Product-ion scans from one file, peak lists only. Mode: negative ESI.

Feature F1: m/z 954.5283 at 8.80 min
78.9588 [215] 96.9696 [999] 176.9363 [191] 194.9466 [148]

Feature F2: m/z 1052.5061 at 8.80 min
78.9589 [315] 96.9696 [999] 176.9361 [218] 194.9467 [263] 649.0218 [42] 856.5499 [158] 990.2799 [44]

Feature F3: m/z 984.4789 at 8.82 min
78.9588 [48] 96.9697 [248] 203.1257 [52] 281.2492 [238] 305.2491 [999] 542.3530 [56] 688.6835 [52] 730.0182 [53] 766.5393 [452] 886.4926 [99]

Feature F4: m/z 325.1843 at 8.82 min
130.8492 [15] 183.0122 [23] 305.1601 [16] 325.1846 [999]

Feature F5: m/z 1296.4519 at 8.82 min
96.9696 [274] 189.8964 [59] 198.9178 [498] 216.9286 [999] 280.9729 [60] 314.9057 [135] 356.1844 [75] 922.0066 [80]

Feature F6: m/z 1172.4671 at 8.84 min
96.9693 [225] 176.9348 [59] 198.9179 [536] 216.9285 [999] 278.9375 [48] 313.1783 [63] 314.9058 [226] 536.0386 [54] 980.1982 [64] 1142.1110 [60]

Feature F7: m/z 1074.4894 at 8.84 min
78.9587 [233] 96.9696 [520] 198.9174 [519] 216.9283 [999] 417.4857 [65] 689.5964 [68] 833.8359 [67] 877.5592 [61] 922.7521 [81] 958.8297 [70]

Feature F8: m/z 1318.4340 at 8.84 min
96.9694 [131] 198.9181 [152] 216.9283 [452] 249.9695 [129] 300.8671 [815] 318.8779 [999] 336.8886 [957] 850.0344 [156] 936.3322 [139] 977.9301 [136]

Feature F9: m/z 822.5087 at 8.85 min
279.2324 [282] 281.2484 [87] 305.2492 [999] 724.5355 [300]

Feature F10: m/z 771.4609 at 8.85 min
78.9589 [184] 152.9959 [585] 255.2333 [863] 281.2487 [999] 282.2503 [165] 391.2255 [235] 409.2354 [95] 417.2426 [93] 666.1550 [51] 673.4840 [368]

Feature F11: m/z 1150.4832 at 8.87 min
96.9695 [999] 176.9370 [519] 194.9469 [628] 218.9333 [150] 261.9596 [164] 420.9591 [140] 540.0168 [131] 856.5539 [857] 1136.7960 [181]

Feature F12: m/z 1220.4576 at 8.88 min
87.8756 [165] 198.9173 [206] 216.9293 [232] 300.8658 [999] 318.8763 [679] 336.8847 [371] 818.3003 [177] 838.1761 [170] 840.3397 [182] 1054.7318 [187]

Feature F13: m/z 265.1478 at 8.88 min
87.8806 [12] 96.9601 [279] 106.0424 [12] 265.1480 [999]

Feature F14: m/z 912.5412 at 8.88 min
78.9588 [395] 96.9701 [129] 152.9958 [697] 281.2482 [658] 283.2647 [920] 307.2634 [416] 419.2570 [433] 716.5252 [157] 727.5304 [999] 814.5655 [536]

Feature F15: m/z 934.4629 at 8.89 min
78.9587 [59] 96.9698 [260] 198.9180 [129] 216.9284 [56] 255.2330 [431] 281.2489 [999] 283.2639 [61] 716.5273 [330] 836.4886 [280]

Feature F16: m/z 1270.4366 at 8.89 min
95.1178 [192] 96.9694 [276] 198.9179 [440] 216.9280 [999] 337.0669 [249] 465.1030 [185] 806.5918 [200] 1025.3104 [215] 1028.7892 [206] 1059.7494 [206]

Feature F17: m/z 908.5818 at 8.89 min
78.9587 [355] 96.9696 [999] 283.2638 [41]

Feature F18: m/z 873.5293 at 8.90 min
112.9855 [140] 138.9880 [111] 251.9490 [115] 254.7735 [118] 281.2496 [999] 283.2631 [198] 305.2490 [117] 405.2707 [130] 763.5358 [127] 775.5573 [236]

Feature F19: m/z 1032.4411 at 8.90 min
78.9587 [325] 96.9696 [558] 198.9178 [536] 216.9288 [799] 255.2319 [500] 281.2488 [999] 283.2657 [169] 521.9059 [108] 716.5218 [748] 836.4824 [929]

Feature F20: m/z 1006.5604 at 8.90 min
78.9588 [280] 96.9697 [999] 148.9212 [64] 194.9468 [104] 721.9429 [95]

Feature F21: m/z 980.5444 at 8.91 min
78.9588 [317] 96.9697 [999] 176.9364 [161] 194.9466 [108]

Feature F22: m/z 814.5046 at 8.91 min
78.9588 [99] 152.9959 [175] 255.2332 [362] 281.2489 [999] 283.2645 [332] 307.2648 [118] 419.2574 [118] 437.2679 [48] 716.5261 [235] 727.5312 [125]

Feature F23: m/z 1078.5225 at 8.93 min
78.9587 [395] 96.9696 [999] 176.9363 [244] 194.9465 [279] 882.5704 [163]

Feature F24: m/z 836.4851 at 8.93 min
96.9695 [96] 255.2332 [357] 281.2488 [999] 716.5247 [237]

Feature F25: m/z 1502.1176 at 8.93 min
255.2342 [355] 281.2484 [999] 282.2519 [202] 371.1991 [41] 503.3471 [48] 716.5250 [305] 717.5273 [165] 795.9442 [43] 1105.1299 [51]

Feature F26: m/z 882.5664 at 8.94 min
78.9588 [315] 96.9696 [999]

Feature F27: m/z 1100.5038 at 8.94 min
78.9588 [125] 96.8569 [80] 96.9697 [632] 165.1615 [74] 198.9180 [712] 216.9289 [999] 274.8166 [85] 390.4130 [92] 514.9576 [75] 921.0096 [78]

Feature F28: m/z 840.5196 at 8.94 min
152.9959 [45] 281.2489 [999] 742.5416 [157]

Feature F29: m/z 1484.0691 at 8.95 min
178.9688 [68] 255.2332 [302] 263.1694 [71] 281.2491 [999] 283.2645 [449] 303.2333 [791] 716.5285 [378] 766.5414 [550] 766.7662 [91]

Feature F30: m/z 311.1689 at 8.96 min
56.0683 [9] 126.8285 [10] 149.0969 [14] 183.0119 [16] 311.1690 [999]

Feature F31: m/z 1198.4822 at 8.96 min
96.9697 [630] 98.8586 [115] 198.9180 [761] 216.9285 [999] 294.2989 [126] 402.2482 [119] 423.4126 [122] 513.1687 [130] 871.7739 [132]

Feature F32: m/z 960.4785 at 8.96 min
96.9696 [150] 216.9295 [41] 281.2489 [999] 742.5438 [256] 862.5038 [203]

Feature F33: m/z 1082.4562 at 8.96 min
96.9696 [345] 198.9187 [358] 216.9283 [656] 283.2634 [217] 303.2328 [999] 481.4767 [108] 590.7719 [109] 766.5442 [521] 886.5031 [886] 964.4561 [110]

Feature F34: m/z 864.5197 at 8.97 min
140.0120 [41] 259.2430 [72] 283.2646 [492] 303.2333 [999] 305.2488 [40] 480.3107 [69] 766.5425 [317]

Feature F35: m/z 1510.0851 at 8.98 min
281.2487 [999] 283.2643 [323] 303.2332 [555] 480.3083 [47] 742.5422 [405] 766.5405 [378]

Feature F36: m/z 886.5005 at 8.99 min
69.9055 [54] 71.0440 [52] 96.9696 [228] 114.8883 [53] 243.8397 [56] 283.2649 [584] 303.2332 [999] 415.8391 [60] 766.5452 [370]

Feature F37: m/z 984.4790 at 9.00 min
78.9586 [79] 91.0191 [51] 96.9695 [222] 259.2426 [51] 283.2642 [450] 303.2334 [999] 480.3067 [75] 542.7867 [48] 766.5396 [611] 886.5006 [273]

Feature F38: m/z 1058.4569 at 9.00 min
78.9586 [67] 96.9695 [199] 198.9178 [201] 216.9286 [346] 281.2485 [999] 542.6439 [41] 658.6143 [44] 742.5414 [401] 862.5049 [581]

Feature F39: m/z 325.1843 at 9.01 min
78.9221 [11] 108.8576 [13] 183.0123 [16] 325.1847 [999]

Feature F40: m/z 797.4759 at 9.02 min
78.9587 [152] 152.9959 [360] 281.2490 [999] 417.2394 [342] 435.2479 [65] 525.4912 [47] 699.4988 [226]

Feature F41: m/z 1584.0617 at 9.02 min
281.2489 [999] 294.4994 [49] 312.8437 [59] 689.8281 [56] 742.5437 [714] 792.1136 [61] 899.7999 [59] 1032.1948 [69] 1334.7881 [60]

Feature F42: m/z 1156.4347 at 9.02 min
198.9186 [196] 216.9291 [859] 281.2487 [793] 337.9736 [108] 742.5357 [168] 862.4968 [999] 1064.5431 [129]

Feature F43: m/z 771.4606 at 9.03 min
78.9545 [54] 78.9587 [418] 96.9598 [67] 152.9959 [644] 255.2332 [999] 281.2486 [753] 391.2264 [322] 409.2377 [173] 417.2391 [195] 673.4821 [400]

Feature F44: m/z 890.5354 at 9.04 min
96.9697 [173] 241.0124 [93] 283.2644 [695] 303.2335 [786] 305.2490 [552] 307.2654 [370] 308.2681 [89] 309.2794 [360] 329.2488 [999] 792.5555 [557]

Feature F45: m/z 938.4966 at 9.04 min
68.8799 [43] 79.9037 [41] 96.9696 [178] 160.9570 [43] 281.2483 [999] 634.8090 [65] 742.5384 [395]

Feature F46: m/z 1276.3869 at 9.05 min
90.8842 [219] 216.9277 [285] 281.2482 [999] 300.8660 [229] 318.8775 [461] 336.8871 [993] 742.5455 [728] 778.3835 [290] 887.2563 [228] 964.4531 [326]

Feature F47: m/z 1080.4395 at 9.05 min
78.9587 [224] 96.9696 [330] 198.9181 [91] 216.9291 [243] 281.2487 [999] 300.8652 [215] 318.8764 [103] 742.5407 [315] 862.5024 [80] 964.4490 [201]

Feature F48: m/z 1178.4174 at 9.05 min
96.9698 [272] 198.9183 [220] 216.9283 [290] 281.2495 [999] 300.8664 [260] 318.8776 [247] 742.5377 [621] 862.4957 [237] 925.2053 [211] 964.4571 [542]

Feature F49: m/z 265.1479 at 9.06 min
96.9602 [273] 265.1482 [999]

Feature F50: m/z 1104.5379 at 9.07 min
78.9587 [326] 96.9696 [999] 113.8930 [101] 234.2862 [105] 394.8306 [107] 451.3838 [103] 541.7427 [105] 744.1063 [105] 895.4642 [117] 1094.0653 [109]

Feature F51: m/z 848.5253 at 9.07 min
72.0776 [67] 148.9953 [84] 217.8987 [77] 305.2487 [835] 331.2657 [999] 750.5438 [380]

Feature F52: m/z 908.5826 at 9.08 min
78.9588 [411] 96.9696 [999] 295.1974 [49] 410.4510 [42] 412.0097 [45] 428.8036 [48] 741.8947 [48]

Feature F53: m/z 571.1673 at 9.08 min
473.1903 [999] 474.1930 [99]

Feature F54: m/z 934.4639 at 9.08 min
78.9586 [114] 96.9696 [460] 198.9178 [126] 216.9281 [167] 253.2177 [999] 255.2312 [92] 281.2483 [174] 283.2643 [400] 716.5241 [825] 836.4872 [312]

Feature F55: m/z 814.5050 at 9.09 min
78.9587 [90] 152.9960 [140] 253.2175 [999] 281.2489 [239] 283.2644 [429] 305.2490 [400] 311.2961 [147] 716.5276 [271] 727.5289 [105] 754.5777 [108]

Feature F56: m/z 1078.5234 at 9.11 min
78.9588 [247] 96.9696 [999] 176.9366 [141] 194.9465 [139] 498.7574 [65] 552.8549 [74] 610.8873 [59] 799.7022 [77] 882.5640 [96]

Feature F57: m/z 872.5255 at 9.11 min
78.9586 [61] 96.9695 [63] 140.0119 [73] 283.2441 [446] 289.1929 [50] 327.2336 [999] 381.7108 [47] 446.3037 [79] 464.3169 [401] 774.5448 [577]

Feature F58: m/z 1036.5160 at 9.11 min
78.9587 [235] 96.9697 [999] 176.9358 [228] 194.9469 [208] 260.1328 [45] 281.2479 [95] 544.1472 [47] 651.5397 [51] 742.5381 [56] 840.5505 [100]

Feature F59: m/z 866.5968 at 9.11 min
78.9589 [357] 96.9696 [735] 152.9960 [305] 281.2489 [999] 305.2488 [164] 307.2652 [974] 337.3123 [271] 361.3123 [290] 768.5579 [331] 779.5660 [216]

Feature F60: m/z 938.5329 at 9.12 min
78.9588 [270] 96.9697 [999] 152.9959 [46] 176.9362 [201] 194.9464 [73] 279.2336 [46] 281.2489 [121] 283.2646 [126] 742.5443 [41] 753.5497 [64]

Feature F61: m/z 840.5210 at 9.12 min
78.9588 [212] 96.9696 [258] 152.9959 [320] 279.2333 [336] 281.2488 [999] 283.2644 [596] 305.2486 [156] 333.2802 [170] 742.5410 [301] 753.5475 [191]

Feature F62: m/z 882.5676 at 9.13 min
78.9587 [283] 96.9696 [999] 221.2056 [64] 303.0096 [52] 305.2512 [112] 366.7164 [61] 519.3547 [54] 533.6349 [60] 599.0601 [55] 602.6766 [61]

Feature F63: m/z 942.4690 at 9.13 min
78.9588 [82] 96.9699 [179] 198.9178 [89] 305.2490 [999] 436.2846 [124] 724.5305 [451] 844.4921 [137]

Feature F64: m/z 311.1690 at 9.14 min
123.9834 [7] 183.0125 [15] 311.1691 [999]

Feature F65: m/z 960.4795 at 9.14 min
78.9587 [174] 96.9697 [334] 198.9180 [102] 216.9276 [68] 279.2340 [306] 281.2490 [999] 283.2632 [202] 642.0973 [56] 742.5452 [528] 862.4999 [294]

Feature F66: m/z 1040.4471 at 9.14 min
78.9586 [65] 96.9695 [252] 198.9187 [204] 216.9282 [496] 305.2495 [999] 436.2852 [163] 454.5264 [57] 628.4923 [59] 724.5314 [439] 844.4907 [398]

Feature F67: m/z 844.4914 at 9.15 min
96.9697 [40] 281.2488 [420] 295.2636 [229] 305.2489 [999] 436.2828 [127] 724.5297 [233] 784.5837 [46] 807.8600 [41]

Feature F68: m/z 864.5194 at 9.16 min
78.9588 [209] 96.9698 [270] 152.9959 [214] 279.2328 [157] 281.2489 [820] 307.2643 [999] 337.3123 [213] 363.3275 [124] 768.5562 [360] 779.5644 [130]

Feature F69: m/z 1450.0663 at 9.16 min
177.0515 [46] 305.2489 [999] 306.2502 [322] 436.2855 [49] 455.2261 [44] 463.3077 [51] 724.5281 [329] 725.5363 [276] 816.1686 [50] 954.3174 [48]

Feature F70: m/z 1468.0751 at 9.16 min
279.2326 [461] 281.2494 [447] 305.2491 [999] 306.2523 [391] 436.2897 [124] 724.5303 [539] 725.5332 [385] 742.5417 [449] 743.5457 [193] 1089.4144 [113]

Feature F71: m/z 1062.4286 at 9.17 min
78.9587 [136] 96.9694 [546] 198.9192 [145] 217.9537 [98] 300.8662 [191] 305.2484 [999] 318.8767 [132] 724.5330 [365] 790.2615 [119] 946.4572 [159]

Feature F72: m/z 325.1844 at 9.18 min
137.0963 [7] 178.0716 [8] 183.0123 [26] 309.0524 [9] 325.1847 [999]

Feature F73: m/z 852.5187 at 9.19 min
78.9585 [47] 113.9173 [44] 140.0112 [55] 269.2478 [200] 283.2646 [358] 291.2333 [999] 305.2491 [457] 343.1728 [52] 754.5438 [473]

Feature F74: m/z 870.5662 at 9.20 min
78.9586 [279] 96.9697 [999] 305.2482 [620] 496.5113 [55] 505.1253 [48] 542.8278 [47] 607.1074 [46] 750.5546 [77]

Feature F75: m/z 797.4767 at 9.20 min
78.9589 [193] 96.9606 [71] 149.9137 [55] 152.9960 [292] 197.0752 [53] 281.2484 [999] 298.0761 [56] 417.2404 [334] 462.1409 [55] 699.4962 [303]

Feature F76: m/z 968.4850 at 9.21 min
78.9588 [107] 96.9696 [485] 198.9179 [68] 305.2496 [999] 462.2998 [159] 750.5492 [420] 870.5063 [202] 880.8824 [43]

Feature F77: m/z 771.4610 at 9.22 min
78.9586 [289] 152.9964 [640] 255.2328 [999] 281.2489 [839] 282.2522 [336] 308.2679 [287] 309.2701 [217] 391.2254 [360] 417.2417 [229] 673.4822 [549]

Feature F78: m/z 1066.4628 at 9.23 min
78.9586 [138] 90.9468 [85] 96.9696 [560] 198.9178 [298] 216.9283 [396] 305.2485 [999] 462.2958 [89] 517.8383 [85] 750.5474 [527] 870.5023 [688]

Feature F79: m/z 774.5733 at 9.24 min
78.9586 [170] 281.2488 [43] 405.2780 [999] 423.2882 [114] 687.5369 [213]

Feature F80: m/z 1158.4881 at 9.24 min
96.9696 [310] 164.1719 [48] 198.9182 [493] 212.2620 [41] 216.9286 [999] 273.1516 [60] 314.9066 [58] 956.6737 [62]

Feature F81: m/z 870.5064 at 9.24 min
67.9760 [47] 78.9588 [109] 96.9696 [413] 174.1569 [50] 216.1958 [56] 216.8828 [50] 305.2493 [999] 462.3003 [79] 475.9851 [47] 497.3559 [53]

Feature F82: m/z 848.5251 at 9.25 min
305.2490 [999] 444.2889 [40] 462.2994 [117] 750.5477 [238]

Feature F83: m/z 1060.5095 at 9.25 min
78.9588 [271] 96.9697 [541] 176.9368 [99] 194.9474 [66] 198.9182 [793] 216.9286 [999] 311.2771 [53] 314.9077 [82] 502.7723 [59] 522.2929 [62]

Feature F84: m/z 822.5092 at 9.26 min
277.2176 [157] 305.2493 [999] 306.2505 [40] 436.2863 [58] 724.5296 [246]

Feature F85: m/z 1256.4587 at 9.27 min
96.9695 [247] 198.9183 [417] 216.9284 [999] 254.7157 [52] 314.9063 [270] 406.4353 [50] 773.9458 [60] 1126.3124 [57] 1199.4038 [65]

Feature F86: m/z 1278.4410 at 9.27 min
198.9189 [125] 216.9283 [421] 300.8667 [760] 318.8779 [917] 336.8879 [999] 563.0350 [96] 768.3491 [99]

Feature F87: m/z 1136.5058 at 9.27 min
78.9587 [426] 93.9116 [75] 96.9697 [999] 145.1185 [78] 176.9359 [163] 194.9466 [442] 701.1882 [100] 717.9326 [112] 842.5729 [424]

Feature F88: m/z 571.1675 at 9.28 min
473.1903 [999] 474.1936 [40]

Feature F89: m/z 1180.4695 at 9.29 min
96.9697 [182] 109.9991 [142] 198.9172 [243] 216.9293 [510] 300.8668 [866] 318.8768 [999] 336.8882 [674] 825.9254 [160] 1113.8547 [188]

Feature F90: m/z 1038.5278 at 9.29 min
78.9586 [308] 96.9696 [999] 176.9363 [264] 194.9465 [283] 842.5774 [145]

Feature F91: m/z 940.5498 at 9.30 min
78.9588 [192] 96.9696 [999] 176.9360 [203] 194.9469 [136]

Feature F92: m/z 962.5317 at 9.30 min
78.9586 [248] 89.9603 [109] 96.9696 [999] 198.9177 [759] 201.9084 [114] 216.9283 [491]

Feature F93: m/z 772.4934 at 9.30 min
96.9695 [84] 227.2021 [285] 255.2332 [999] 256.2373 [42] 436.2844 [40] 674.5135 [291]

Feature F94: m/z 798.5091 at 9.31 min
78.9587 [68] 96.9697 [45] 255.2327 [689] 281.2488 [999] 282.2526 [41] 700.5314 [364]

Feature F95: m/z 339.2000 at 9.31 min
145.8407 [21] 206.8957 [24] 207.7770 [24] 321.7552 [25] 322.3250 [22] 339.1999 [999]

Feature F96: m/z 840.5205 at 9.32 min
96.9696 [56] 152.9962 [57] 279.2332 [999] 280.2368 [47] 281.2491 [164] 283.2646 [395] 480.3123 [47] 742.5414 [271]

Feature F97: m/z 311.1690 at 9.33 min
88.9155 [5] 167.7903 [5] 183.0119 [25] 311.1691 [999]

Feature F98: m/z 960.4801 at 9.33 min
96.9696 [186] 198.9178 [95] 279.2328 [999] 281.2500 [154] 283.2643 [286] 480.3076 [88] 542.8987 [102] 742.5402 [563] 808.6837 [90] 862.5048 [312]

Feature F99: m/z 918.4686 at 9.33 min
78.9587 [121] 96.9697 [265] 198.9180 [179] 216.9283 [48] 241.0122 [60] 255.2328 [243] 281.2197 [56] 281.2488 [999] 700.5330 [464] 820.4902 [245]

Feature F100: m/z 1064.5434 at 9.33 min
78.9587 [380] 96.9697 [999] 146.0707 [53] 176.9361 [275] 194.9462 [283] 395.0741 [72] 395.1411 [62] 547.9000 [70] 868.5884 [131] 879.4379 [70]

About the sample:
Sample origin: Homo sapiens
Instrument: Thermo Q Exactive Orbitrap
Preparation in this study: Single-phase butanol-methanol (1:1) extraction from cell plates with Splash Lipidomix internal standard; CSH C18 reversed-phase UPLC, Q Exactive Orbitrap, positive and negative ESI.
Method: negative polarity, reversed-phase C18
Material: LNCaP AI cells
Strain: LNCaP AI
Extract: butanol-methanol (1:1)
This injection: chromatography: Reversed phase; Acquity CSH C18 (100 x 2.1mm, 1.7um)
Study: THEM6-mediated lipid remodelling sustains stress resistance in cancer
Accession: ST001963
